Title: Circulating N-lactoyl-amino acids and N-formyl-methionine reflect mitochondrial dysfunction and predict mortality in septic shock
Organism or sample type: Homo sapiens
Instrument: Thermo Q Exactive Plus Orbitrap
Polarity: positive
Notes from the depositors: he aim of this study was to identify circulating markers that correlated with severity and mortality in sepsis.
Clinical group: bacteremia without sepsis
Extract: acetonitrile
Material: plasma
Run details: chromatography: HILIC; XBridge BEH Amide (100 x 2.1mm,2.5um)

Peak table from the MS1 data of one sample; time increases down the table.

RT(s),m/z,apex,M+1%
724,188.176,1.1e5,-
739,114.066,2.0e5,-
753,175.119,5.1e5,-
757,214.032,8.2e4,-
759,175.119,5.0e5,-
764,175.119,4.7e5,-
771,368.999,8.1e4,-
783,114.066,1.9e5,-
784,203.053,1.4e5,7
791,114.066,1.6e5,-
794,114.066,1.6e5,-
801,114.066,1.7e5,-
801,100.039,1.0e5,-
806,119.086,1.8e5,-
808,108.044,7.3e4,-
816,347.017,2.0e5,11
822,215.016,3.0e5,-
822,176.961,1.4e5,-
822,198.943,1.3e5,-
823,114.066,1.7e5,-
823,122.060,8.2e4,-
829,88.058,1.9e5,7
829,124.039,1.2e5,-
829,126.055,1.2e5,-
829,89.035,8.6e4,-
829,224.965,7.7e4,-
835,155.974,2.1e5,-
835,90.091,1.4e5,-
837,159.113,8.5e4,-
838,104.071,2.8e5,-
838,214.090,2.5e5,-
838,135.080,1.9e5,-
838,161.024,1.9e5,-
838,114.066,1.7e5,-
838,263.056,1.2e5,-
838,274.932,9.5e4,-
843,239.001,8.4e5,-
843,208.991,7.5e5,-
843,254.975,2.2e5,-
843,430.161,8.6e4,-
843,199.009,8.4e4,-
843,240.000,7.3e4,-
844,318.939,1.6e5,-
844,313.983,1.3e5,18
844,131.118,8.0e4,-
848,118.086,1.1e6,-
848,295.190,1.2e5,-
850,231.066,2.1e5,-
850,189.058,1.4e5,-
850,191.073,1.4e5,-
850,165.021,7.5e4,-
851,194.118,3.2e5,10
851,229.050,2.9e5,6
851,134.118,1.1e5,-
855,172.133,1.1e5,-
855,217.107,9.7e4,-
855,126.066,8.9e4,-
856,276.196,9.7e5,18
856,114.091,4.5e5,-
856,122.071,1.5e5,-
856,339.264,1.5e5,22
856,316.188,1.3e5,-
858,122.081,1.2e6,-
858,120.056,2.3e5,7
858,327.008,1.3e5,-
858,329.005,1.2e5,-
858,137.071,1.1e5,-
858,128.107,9.1e4,-
858,214.180,9.1e4,-
859,228.196,2.3e5,15
860,149.023,4.2e5,9
860,279.159,1.6e5,21
860,415.211,1.2e5,-
860,134.071,1.1e5,-
860,288.253,9.9e4,-
860,174.077,7.8e4,-
862,313.143,3.7e5,21
862,91.054,1.8e5,-
862,205.086,1.1e5,-
862,136.062,9.4e4,-
862,262.238,9.1e4,-
863,290.269,6.4e5,15
863,188.176,1.4e5,11
863,256.263,7.7e4,-
867,125.107,1.1e5,-
868,80.049,4.0e5,-
868,281.048,1.4e5,-
868,142.123,9.8e4,-
868,258.279,9.0e4,16
869,122.096,6.4e5,9
873,246.243,1.5e5,-
879,339.038,1.1e5,-
881,304.300,2.0e5,23
881,346.310,8.8e4,20
881,396.916,8.1e4,-
883,348.326,1.0e5,22
885,230.248,3.2e5,15
885,315.067,1.0e5,21
887,88.076,1.0e6,-
887,317.056,3.1e5,-
887,359.124,2.2e5,-
887,224.095,9.4e4,-
887,386.124,9.2e4,-
888,202.217,1.0e5,-
894,118.086,6.5e5,-
894,75.055,5.1e5,3
894,289.071,8.9e4,-
896,122.081,1.0e6,-
896,337.142,1.8e5,17
896,191.154,1.4e5,-
896,288.087,7.3e4,-
898,88.076,1.2e6,5
900,130.159,4.1e5,-
900,322.910,8.1e4,-
901,177.139,1.8e5,13
901,146.980,7.8e4,-
902,88.076,1.1e6,5
902,120.081,2.4e5,9
902,137.107,2.3e5,10
904,118.123,4.6e5,-
904,74.096,4.0e5,-
905,88.076,1.2e6,-
906,100.112,4.0e5,-
908,171.149,2.3e5,-
911,83.060,2.8e5,-
913,700.627,7.8e4,45
917,144.982,1.7e5,-
922,104.107,8.0e4,-
925,100.112,5.1e5,-
925,118.123,4.7e5,-
927,111.092,9.6e5,-
927,82.048,8.8e5,-
927,117.066,4.6e5,-
927,109.076,3.8e5,-
929,87.092,8.5e5,-
929,87.055,7.7e5,-
